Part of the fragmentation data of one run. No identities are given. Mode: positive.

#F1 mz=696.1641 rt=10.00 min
MAIN PEAKS: 87.049 115.080 117.095 157.127 175.136 233.178 389.252 447.294 505.335 563.378 621.418 679.458 692.791 693.125.

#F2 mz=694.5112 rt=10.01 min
MAIN PEAKS: 117.096 133.091 157.126 175.137 233.177 389.253 447.295 505.336 563.377 621.418 679.458 692.124 692.458 692.792.

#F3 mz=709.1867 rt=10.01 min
MAIN PEAKS: 99.086 117.096 133.090 175.137 233.177 389.252 447.292 505.333 563.374 621.416 679.459 706.800 707.136 707.468.

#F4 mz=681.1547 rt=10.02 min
MAIN PEAKS: 99.085 115.080 117.095 133.090 157.126 175.137 233.178 389.251 447.292 563.379 621.417 678.117 678.451 679.453.

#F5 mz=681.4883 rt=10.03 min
MAIN PEAKS: 87.050 99.086 115.080 117.096 133.091 157.127 175.137 233.178 389.253 447.294 505.334 563.379 621.418 679.455.

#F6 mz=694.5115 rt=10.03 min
MAIN PEAKS: 117.095 133.090 157.126 175.137 233.178 389.253 447.295 505.337 563.378 621.419 679.461 692.124 692.459 692.794.

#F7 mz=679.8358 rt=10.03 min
MAIN PEAKS: 99.086 117.096 133.091 157.126 175.137 233.178 389.254 447.293 505.336 563.378 621.419 677.447 677.784 678.120.

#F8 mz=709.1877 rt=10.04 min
MAIN PEAKS: 117.096 175.137 389.251 447.290 505.332 563.376 621.416 679.459 683.124 683.460 697.433 706.799 707.135 707.470.

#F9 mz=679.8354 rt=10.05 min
MAIN PEAKS: 99.085 117.096 157.125 175.137 233.179 389.254 447.294 505.337 563.378 621.420 667.426 677.451 677.784 678.119.

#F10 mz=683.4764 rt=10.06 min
MAIN PEAKS: 117.096 175.137 389.254 403.253 432.273 447.295 461.293 490.315 505.337 519.338 563.379 621.421 667.426 679.462.

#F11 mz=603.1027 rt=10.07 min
MAIN PEAKS: 117.095 175.137 375.239 389.254 402.261 431.282 433.281 447.296 460.307 489.324 491.321 505.339 549.361 563.379.

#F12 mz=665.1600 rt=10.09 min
MAIN PEAKS: 117.096 157.126 175.137 233.179 389.253 447.294 468.302 505.335 563.376 621.420 623.400 662.772 663.108 663.443.

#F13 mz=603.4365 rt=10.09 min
MAIN PEAKS: 117.095 175.138 375.238 389.253 402.262 409.269 431.282 433.278 447.294 460.305 491.320 505.336 549.361 563.379.

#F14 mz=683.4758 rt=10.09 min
MAIN PEAKS: 117.095 175.137 377.218 389.252 409.270 432.273 447.295 461.294 490.314 505.336 563.378 621.420 667.425 679.461.

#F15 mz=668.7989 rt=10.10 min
MAIN PEAKS: 117.096 175.137 389.254 391.233 410.259 439.281 447.294 449.272 468.301 497.322 505.336 563.377 621.420 623.397.

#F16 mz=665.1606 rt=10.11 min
MAIN PEAKS: 117.096 157.127 175.137 233.178 389.253 447.294 449.273 505.337 563.376 621.419 623.398 662.774 663.108 663.444.

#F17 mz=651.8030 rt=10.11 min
MAIN PEAKS: 117.096 157.126 175.137 233.178 389.253 405.249 446.287 447.295 475.310 505.336 563.378 579.372 621.417 637.414.

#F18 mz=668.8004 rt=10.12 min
MAIN PEAKS: 117.095 175.137 389.253 391.232 409.269 410.261 439.282 447.295 449.274 468.302 497.322 505.336 563.379 621.420.

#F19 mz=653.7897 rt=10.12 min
MAIN PEAKS: 117.096 157.126 175.137 389.253 405.247 417.266 446.287 447.295 463.289 475.309 505.337 563.379 621.421 637.413.

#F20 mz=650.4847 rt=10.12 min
MAIN PEAKS: 117.096 157.127 175.137 233.179 389.253 405.249 446.289 447.294 463.288 505.335 521.331 563.379 621.418 637.412.

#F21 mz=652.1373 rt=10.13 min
MAIN PEAKS: 117.096 157.127 175.137 389.253 405.249 446.287 447.296 463.291 505.335 521.332 563.379 579.373 621.421 637.414.

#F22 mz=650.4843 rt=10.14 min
MAIN PEAKS: 117.096 175.138 389.252 405.249 446.288 447.295 463.289 475.308 505.336 521.331 563.379 579.373 621.419 637.414.

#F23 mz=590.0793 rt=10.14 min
MAIN PEAKS: 117.097 175.137 313.201 331.212 371.243 380.249 389.254 409.271 438.292 447.295 467.314 505.335 563.377 587.550.

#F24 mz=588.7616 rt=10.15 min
MAIN PEAKS: 117.096 175.137 313.202 331.212 380.249 389.253 409.271 438.290 447.294 467.311 505.336 506.343 563.379 564.381.

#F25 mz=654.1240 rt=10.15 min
MAIN PEAKS: 117.096 175.137 388.246 389.253 405.249 417.268 446.288 447.294 463.291 475.308 505.335 563.379 621.420 637.416.

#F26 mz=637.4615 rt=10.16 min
MAIN PEAKS: 117.096 175.137 361.222 389.254 419.264 424.277 447.295 453.295 477.306 505.337 563.380 593.390 621.420 635.415.

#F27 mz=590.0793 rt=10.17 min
MAIN PEAKS: 117.096 175.137 313.201 331.213 380.251 389.252 409.270 438.289 447.295 467.312 496.336 505.336 563.379 587.550.

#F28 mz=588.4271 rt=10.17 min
MAIN PEAKS: 117.095 175.136 313.201 331.214 371.242 380.248 389.253 409.269 438.293 447.295 448.298 467.311 505.338 563.379.

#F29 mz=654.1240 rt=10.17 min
MAIN PEAKS: 117.096 175.137 380.248 388.246 389.254 405.249 446.287 447.293 463.290 475.309 505.336 563.376 621.421 637.416.

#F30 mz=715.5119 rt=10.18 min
MAIN PEAKS: 99.086 115.080 117.096 133.092 157.128 175.137 233.179 389.252 447.296 505.333 563.380 621.419 712.142 712.477.

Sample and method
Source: Mus musculus
Acquired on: impact
Health: healthy
Treatment: uninfected control
Time: day 10 post-infection
Method: LC-MS C18 positive ESI, maXis Impact
Latitude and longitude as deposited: 32.84 N, 117.26 W
Infection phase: post
Extract: 50% methanol
Material: feces
